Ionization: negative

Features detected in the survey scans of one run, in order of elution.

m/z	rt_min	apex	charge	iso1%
922.441	16.42	1.6e1	-	-
1137.854	16.43	1.1e1	-	-
576.412	16.43	1.1e1	-	-
620.187	16.44	2.9e1	-	-
713.178	16.44	2.6e1	-	-
125.902	16.44	2.2e1	-	-
395.236	16.44	1.5e1	-	-
102.931	16.44	1.5e1	-	-
993.717	16.44	1.5e1	-	-
1179.828	16.44	1.1e1	-	-
219.843	16.45	5.6e1	-	-
714.487	16.45	5.4e1	-	-
492.106	16.45	3.0e1	-	-
656.165	16.45	2.6e1	-	-
565.444	16.45	1.6e1	-	-
1121.811	16.45	1.4e1	-	-
1022.756	16.45	9.1e0	-	-
1050.787	16.46	5.2e1	1	54
485.286	16.46	5.0e1	-	-
199.853	16.46	2.9e1	-	-
537.419	16.46	1.4e1	-	-
808.369	16.46	5.8e1	-	-
101.931	16.46	3.9e1	-	-
1026.525	16.46	2.6e1	-	-
141.869	16.46	1.8e1	-	-
797.610	16.46	1.6e1	-	-
959.700	16.46	1.2e1	-	-
123.900	16.47	2.5e1	-	-
223.806	16.47	2.1e1	-	-
631.373	16.47	1.0e1	-	-
925.228	16.48	2.2e1	-	-
1147.808	16.48	1.3e1	-	-
155.865	16.48	1.3e1	-	-
714.473	16.50	5.3e1	-	-
698.490	16.50	3.4e1	-	-
176.835	16.50	1.2e1	-	-
134.862	16.51	3.0e1	-	-
991.715	16.51	2.4e1	-	-
925.681	16.51	1.5e1	-	-
655.487	16.52	5.2e1	-	-
